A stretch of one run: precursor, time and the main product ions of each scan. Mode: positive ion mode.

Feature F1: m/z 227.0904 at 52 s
223.0499; 82 | 214.9554; 93 | 211.1003; 101 | 197.0942; 82 | 191.0481; 131 | 190.9655; 77 | 179.0198; 88 | 169.0819; 96 | 168.9666; 99 | 167.0723; 205 | 166.9433; 107 | 159.9750; 115 | 159.1197; 134 | 150.0645; 110 | 149.0592; 999 | 148.0655; 90 | 148.0387; 90 | 145.9309; 79 | 145.0371; 90 | 142.0848; 82 | 141.9595; 82 | 141.9398; 82 | 140.9952; 101 | 139.0088; 112 | 128.9599; 99 | 125.0702; 161 | 125.0197; 107 | 123.0789; 99 | 121.0259; 82 | 120.0800; 90 | 117.9799; 101 | 105.0327; 709 | 102.9706; 115 | 86.0949; 170 | 83.0201; 88 | 77.0355; 134

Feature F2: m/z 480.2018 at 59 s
423.1649; 20 | 391.0929; 16 | 377.1373; 24 | 345.0633; 19 | 337.1100; 19 | 335.1216; 23 | 332.9854; 21 | 302.0404; 19 | 293.0199; 14 | 245.0699; 20 | 233.0726; 19 | 197.0108; 26 | 191.0507; 17 | 189.0695; 17 | 188.9852; 18 | 186.0770; 14 | 179.0712; 19 | 179.0058; 22 | 173.0064; 21 | 172.0635; 20 | 168.0948; 17 | 167.0880; 125 | 166.0873; 999 | 166.0513; 20 | 151.0394; 21 | 140.9516; 16 | 132.0518; 14 | 131.0467; 77 | 130.9772; 18 | 122.0874; 44 | 121.0840; 26 | 120.0805; 853 | 107.0487; 25 | 105.0329; 26 | 103.0534; 19 | 94.0746; 19

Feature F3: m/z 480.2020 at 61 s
408.1821; 11 | 390.9809; 12 | 370.1308; 14 | 337.0863; 11 | 306.3281; 16 | 262.0406; 11 | 255.0886; 12 | 233.0755; 20 | 223.0215; 16 | 197.0091; 23 | 171.9060; 10 | 167.0904; 134 | 166.0869; 999 | 149.0618; 66 | 131.0492; 29 | 122.0873; 22 | 121.0835; 66 | 120.0809; 766 | 107.0479; 15 | 105.0342; 13

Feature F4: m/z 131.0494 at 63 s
131.0471; 274 | 115.0795; 69 | 114.0804; 91 | 113.9637; 67 | 104.0595; 114 | 103.0537; 999 | 102.9671; 37 | 102.0891; 30 | 87.0462; 63 | 86.0956; 695 | 84.9572; 354

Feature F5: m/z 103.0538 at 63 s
103.0543; 999 | 95.0538; 18 | 84.9588; 209 | 84.0417; 39 | 84.0146; 40 | 77.0371; 265

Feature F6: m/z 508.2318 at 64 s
505.0719; 50 | 452.7296; 21 | 444.0990; 30 | 435.0904; 26 | 422.1310; 37 | 412.0621; 25 | 410.0157; 25 | 401.1004; 27 | 395.4424; 26 | 353.0442; 23 | 350.0075; 25 | 344.9055; 25 | 341.9950; 26 | 337.1065; 56 | 330.1133; 21 | 309.9376; 27 | 300.1346; 28 | 280.0905; 27 | 255.0836; 36 | 189.0898; 21 | 181.9194; 30 | 169.0701; 29 | 167.0872; 119 | 166.0870; 999 | 164.0782; 32 | 163.0788; 99 | 149.0588; 38 | 144.0654; 33 | 131.0519; 71 | 121.0849; 63 | 120.0809; 562 | 110.0698; 28 | 107.0467; 29 | 105.0317; 24 | 103.0519; 21 | 99.0784; 26

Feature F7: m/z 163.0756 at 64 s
163.0765; 662 | 149.0584; 62 | 145.0174; 49 | 137.0314; 53 | 136.9521; 43 | 134.0618; 70 | 131.0439; 41 | 127.0733; 68 | 121.9977; 31 | 120.9802; 56 | 120.0796; 999 | 118.9459; 68 | 115.9635; 58 | 111.9815; 88 | 107.0466; 130 | 105.9318; 41 | 105.0325; 228 | 103.0536; 144 | 102.9703; 169 | 100.9661; 95 | 99.0007; 49 | 84.9597; 629 | 79.0556; 62

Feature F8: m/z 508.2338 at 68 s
506.0668; 35 | 505.2375; 34 | 494.2526; 39 | 491.8071; 45 | 428.4659; 52 | 414.1203; 30 | 413.9773; 21 | 410.9464; 22 | 398.9673; 25 | 398.8895; 22 | 373.0537; 45 | 344.0575; 36 | 340.1076; 36 | 338.1064; 24 | 317.9692; 28 | 283.9565; 39 | 253.0701; 31 | 241.9776; 23 | 222.0493; 47 | 205.1035; 27 | 185.0225; 33 | 167.0912; 187 | 167.0536; 19 | 166.8765; 25 | 166.0869; 999 | 165.9828; 51 | 163.0740; 100 | 124.9899; 33 | 121.0835; 109 | 120.0813; 793 | 120.0495; 46 | 118.0846; 22 | 114.9207; 34 | 113.9762; 35 | 87.0424; 40 | 80.0478; 36

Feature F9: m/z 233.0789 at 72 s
233.0813; 999 | 213.9722; 51 | 211.0758; 46 | 208.9815; 104 | 207.0253; 58 | 204.0514; 39 | 192.9987; 41 | 190.9635; 42 | 190.9287; 40 | 186.1280; 63 | 181.0324; 55 | 180.1396; 53 | 177.9949; 39 | 177.0559; 49 | 174.9906; 42 | 172.0423; 58 | 163.0284; 159 | 162.9971; 42 | 162.0033; 49 | 156.0447; 44 | 153.9544; 39 | 151.0741; 50 | 151.0645; 47 | 151.0335; 42 | 149.0134; 52 | 146.9651; 46 | 144.9594; 113 | 143.9958; 114 | 137.0966; 44 | 134.9744; 38 | 133.1055; 51 | 128.9868; 44 | 125.9869; 140 | 102.9701; 47 | 100.9641; 59 | 84.9591; 248

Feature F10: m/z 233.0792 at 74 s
233.0804; 999 | 215.0346; 31 | 211.0124; 26 | 208.9783; 69 | 194.9577; 22 | 193.0018; 34 | 190.9645; 37 | 189.1186; 19 | 186.9546; 30 | 183.0195; 19 | 181.0385; 96 | 181.0015; 18 | 179.0017; 29 | 173.1530; 19 | 173.1254; 25 | 169.0111; 25 | 168.1586; 19 | 166.0417; 25 | 163.0250; 53 | 162.9697; 105 | 160.9912; 20 | 159.9997; 23 | 149.0501; 20 | 146.9962; 32 | 145.9598; 21 | 144.9583; 18 | 131.9734; 24 | 128.9862; 17 | 125.9877; 84 | 124.0747; 17 | 120.9774; 25 | 116.9642; 18 | 113.9634; 29 | 113.0627; 18 | 84.9594; 176 | 74.9740; 19

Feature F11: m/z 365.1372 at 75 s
365.1379; 999 | 363.1916; 47 | 336.0406; 40 | 332.1341; 44 | 302.1236; 43 | 300.1196; 52 | 293.0507; 57 | 292.0434; 50 | 291.0743; 40 | 283.7987; 50 | 263.0145; 46 | 258.1133; 47 | 248.1069; 54 | 247.1254; 40 | 233.0730; 66 | 202.1093; 57 | 197.0023; 66 | 184.9913; 54 | 184.0756; 109 | 182.0634; 67 | 174.9981; 57 | 171.0981; 46 | 170.0630; 59 | 168.0435; 40 | 154.0746; 69 | 147.0435; 56 | 144.9574; 53 | 143.0632; 49 | 142.0656; 54 | 140.0689; 54 | 137.0571; 49 | 130.0606; 49 | 128.0646; 47 | 126.0526; 63 | 105.0326; 41 | 81.0683; 46

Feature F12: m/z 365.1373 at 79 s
365.1369; 999 | 337.2064; 72 | 331.1386; 45 | 329.1624; 49 | 313.1196; 31 | 299.9494; 42 | 293.0871; 34 | 292.9480; 44 | 281.1544; 49 | 275.0598; 46 | 249.0418; 34 | 244.1030; 38 | 230.0846; 68 | 221.0326; 37 | 219.0549; 34 | 215.0432; 31 | 211.1166; 46 | 203.1453; 73 | 196.0786; 33 | 186.9631; 31 | 184.0737; 35 | 182.0603; 30 | 180.9823; 35 | 170.0587; 34 | 166.1200; 49 | 156.0830; 91 | 146.0881; 34 | 145.0530; 61 | 144.0608; 39 | 143.0690; 50 | 137.8926; 49 | 137.1043; 34 | 132.9857; 44 | 132.0793; 46 | 122.1064; 34 | 84.0440; 57

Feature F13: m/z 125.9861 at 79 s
112.9494; 119 | 109.0266; 192 | 108.9903; 86 | 108.0423; 58 | 99.0028; 93 | 93.9549; 98 | 84.9589; 999 | 84.0412; 101 | 81.0320; 30

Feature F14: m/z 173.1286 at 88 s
173.1306; 999 | 162.0043; 71 | 157.0215; 89 | 155.1097; 214 | 155.0676; 73 | 149.0243; 96 | 131.1195; 431 | 131.0022; 75 | 128.9845; 112 | 128.1150; 55 | 126.9921; 100 | 119.0020; 96 | 118.9399; 57 | 115.0906; 89 | 114.0909; 614 | 112.9744; 96 | 109.1050; 64 | 106.9880; 73 | 102.9680; 50 | 99.0795; 64 | 95.0857; 59 | 85.9611; 50 | 84.9605; 639

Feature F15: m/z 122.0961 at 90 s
122.0968; 156 | 120.0069; 19 | 119.0158; 17 | 106.0727; 102 | 105.0690; 999 | 104.0478; 16 | 97.9862; 16 | 97.0266; 37 | 95.8710; 15 | 80.0549; 21 | 79.0535; 47

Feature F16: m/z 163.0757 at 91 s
163.0779; 835 | 145.0493; 109 | 145.0160; 64 | 143.9996; 59 | 134.9687; 83 | 130.0667; 57 | 129.9769; 83 | 126.9654; 47 | 125.9869; 76 | 123.9451; 112 | 118.9819; 78 | 118.9429; 116 | 116.9716; 64 | 116.8351; 40 | 106.0351; 81 | 105.0334; 648 | 105.0113; 55 | 102.9684; 180 | 100.9693; 55 | 85.9642; 78 | 84.9592; 999 | 77.0383; 251

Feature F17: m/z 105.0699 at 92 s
105.0699; 999 | 77.0410; 110

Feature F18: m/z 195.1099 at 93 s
195.1134; 999 | 188.9266; 69 | 177.0101; 115 | 172.9927; 75 | 170.9789; 72 | 159.0693; 75 | 155.9605; 78 | 151.0961; 95 | 143.0708; 139 | 129.9907; 139 | 117.9470; 87 | 117.0171; 115 | 116.9882; 113 | 108.0513; 92 | 107.0877; 95 | 97.0994; 87 | 88.9489; 104 | 86.0976; 95 | 84.9617; 245

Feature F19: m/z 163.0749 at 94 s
163.0763; 999 | 152.0433; 130 | 146.0782; 55 | 144.9400; 104 | 143.9944; 178 | 135.9626; 91 | 134.9543; 84 | 129.0558; 97 | 128.9871; 91 | 126.9511; 123 | 122.0190; 71 | 118.9658; 65 | 118.9406; 91 | 117.9798; 84 | 105.0336; 765 | 102.9690; 94 | 101.0172; 175 | 99.0299; 169 | 98.0125; 130 | 97.0059; 110 | 95.0496; 110 | 85.9622; 101 | 84.9585; 779 | 75.9439; 91

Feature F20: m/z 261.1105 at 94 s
261.1095; 608 | 242.1421; 999 | 239.0445; 232 | 237.0076; 218 | 233.0755; 138 | 232.9290; 145 | 232.1579; 111 | 218.9955; 107 | 214.1425; 207 | 211.0132; 104 | 210.1139; 90 | 207.0936; 128 | 197.1334; 104 | 197.0104; 107 | 193.0058; 149 | 192.9783; 90 | 191.9862; 114 | 191.0038; 131 | 185.9878; 142 | 179.0035; 114 | 175.0361; 197 | 174.0887; 107 | 173.0101; 97 | 168.0636; 114 | 167.0268; 124 | 166.0911; 104 | 158.9975; 131 | 157.0899; 152 | 144.1061; 114 | 140.1027; 259 | 136.9503; 93 | 136.9309; 128 | 98.9859; 100 | 89.9719; 138 | 86.0980; 156 | 84.0814; 169

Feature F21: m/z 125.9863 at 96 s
110.9784; 65 | 109.0286; 87 | 108.0230; 40 | 102.9710; 112 | 97.9945; 38 | 84.9590; 999 | 84.0438; 105 | 81.0325; 58

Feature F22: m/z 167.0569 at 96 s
167.0586; 999 | 152.0849; 61 | 152.0719; 57 | 151.0237; 86 | 150.9659; 22 | 150.0448; 53 | 143.9978; 59 | 138.9557; 53 | 133.0114; 74 | 130.9676; 94 | 128.0213; 96 | 127.0727; 66 | 127.0486; 70 | 125.9876; 105 | 121.0852; 52 | 120.0814; 241 | 111.0358; 64 | 110.0332; 184 | 109.0661; 59 | 106.0270; 92 | 105.0314; 123 | 102.9653; 61 | 94.0646; 48 | 91.0555; 55 | 87.0432; 63 | 84.9601; 598

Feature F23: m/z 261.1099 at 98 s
261.1119; 999 | 244.1236; 58 | 243.1304; 60 | 242.1463; 232 | 239.0210; 57 | 236.9947; 93 | 232.1550; 70 | 225.1527; 52 | 225.0306; 53 | 218.9983; 104 | 214.1444; 261 | 208.0946; 121 | 202.0874; 53 | 197.1235; 82 | 197.0532; 66 | 196.1370; 170 | 191.0010; 102 | 189.0114; 67 | 186.9899; 72 | 182.0064; 69 | 178.1229; 63 | 176.9803; 76 | 174.1178; 60 | 173.9954; 76 | 145.0725; 121 | 128.9414; 75 | 126.0934; 53 | 125.9933; 64 | 111.0410; 53 | 102.9683; 58 | 100.0408; 84 | 99.0452; 115 | 98.9769; 58 | 97.0272; 61 | 84.9579; 60 | 83.0360; 61

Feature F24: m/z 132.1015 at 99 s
132.1016; 555 | 120.9759; 96 | 115.0355; 92 | 113.9410; 99 | 102.9695; 219 | 90.9451; 108 | 89.0202; 86 | 87.0969; 59 | 86.0958; 999 | 84.9590; 447 | 77.0062; 105

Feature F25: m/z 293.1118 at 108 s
293.1125; 999 | 291.1606; 157 | 285.0725; 213 | 282.9418; 108 | 257.0349; 108 | 247.0466; 111 | 246.9006; 105 | 241.9355; 139 | 235.0542; 40 | 234.0805; 157 | 233.0805; 244 | 222.8903; 102 | 219.0097; 68 | 218.8569; 55 | 215.0231; 102 | 209.1211; 154 | 209.0773; 111 | 202.9784; 74 | 197.0156; 68 | 192.0490; 71 | 191.1095; 83 | 180.9634; 74 | 179.0025; 111 | 157.0846; 40 | 153.0422; 83 | 147.9817; 99 | 145.1011; 92 | 138.0519; 111 | 137.0906; 102 | 135.1185; 105 | 103.0459; 102 | 98.9735; 46 | 91.0529; 136 | 87.0997; 114 | 87.0694; 142

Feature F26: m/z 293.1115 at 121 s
293.1092; 999 | 285.0632; 88 | 275.9148; 74 | 268.9516; 130 | 267.0536; 105 | 266.9449; 91 | 251.0464; 182 | 249.0451; 126 | 233.0805; 105 | 214.9337; 95 | 208.0565; 179 | 207.0438; 74 | 197.0193; 46 | 194.0905; 116 | 186.0758; 144 | 185.8760; 74 | 185.0154; 112 | 180.0592; 105 | 179.1292; 126 | 177.0053; 126 | 175.0215; 123 | 174.9799; 84 | 163.1152; 123 | 161.1334; 140 | 160.9950; 137 | 156.8833; 109 | 134.0986; 102 | 93.0704; 95 | 90.9795; 161

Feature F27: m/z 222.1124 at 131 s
222.1154; 549 | 215.0196; 122 | 203.0406; 122 | 193.0009; 254 | 179.0149; 136 | 177.1095; 273 | 176.1074; 999 | 174.9936; 229 | 163.0615; 155 | 163.0327; 129 | 160.9866; 192 | 159.9649; 111 | 158.0975; 133 | 154.9619; 166 | 149.0137; 122 | 148.1147; 162 | 143.0773; 125 | 141.9604; 118 | 136.9522; 229 | 132.9721; 166 | 131.0782; 181 | 130.9989; 114 | 128.9856; 111 | 121.1041; 136 | 119.0723; 247 | 118.9434; 571 | 118.0660; 159 | 117.0507; 114 | 115.9626; 144 | 110.0330; 133 | 105.0326; 299 | 103.0409; 147 | 98.9745; 247 | 95.0433; 133 | 90.9487; 122 | 84.9586; 372

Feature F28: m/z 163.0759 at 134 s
163.0735; 648 | 142.9936; 107 | 135.9554; 61 | 135.0284; 107 | 133.9727; 79 | 127.8909; 44 | 127.0747; 79 | 127.0095; 81 | 121.1020; 83 | 115.9634; 53 | 105.0339; 690 | 102.9679; 177 | 101.9901; 101 | 93.0357; 94 | 84.9594; 999 | 83.0493; 101 | 77.0371; 101

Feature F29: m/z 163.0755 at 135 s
163.0738; 575 | 142.0327; 43 | 135.0316; 82 | 129.9400; 45 | 129.0740; 82 | 122.0198; 173 | 117.0563; 99 | 116.9640; 71 | 116.9491; 41 | 106.0372; 175 | 105.0337; 640 | 102.9686; 143 | 84.9587; 999

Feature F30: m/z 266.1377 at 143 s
266.1371; 597 | 250.1014; 199 | 249.9381; 149 | 249.0852; 140 | 247.1350; 194 | 240.0156; 258 | 239.0406; 140 | 217.1481; 140 | 197.9211; 145 | 195.9978; 154 | 194.0478; 181 | 193.0332; 226 | 193.0031; 104 | 186.9718; 108 | 182.9935; 163 | 182.1111; 181 | 178.0191; 104 | 174.0145; 154 | 153.0442; 136 | 146.0731; 113 | 138.0939; 687 | 135.0060; 149 | 133.0341; 158 | 122.0700; 230 | 121.0638; 999 | 114.0396; 194 | 111.9660; 185 | 109.1016; 185 | 105.0306; 136 | 98.0192; 122 | 93.0688; 145 | 85.0638; 181 | 84.0822; 118 | 84.0410; 118 | 79.0522; 167 | 77.0357; 194

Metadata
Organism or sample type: Homo sapiens
Mass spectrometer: maXis
Study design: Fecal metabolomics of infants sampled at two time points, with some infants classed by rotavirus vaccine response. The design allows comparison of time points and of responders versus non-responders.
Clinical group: rotavirus vaccine non-responder
Recent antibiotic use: <1 month
Extract: ethanol extraction
Material: stool
Study: CMI - UVA Fecal Metabolomics 10.11.2018
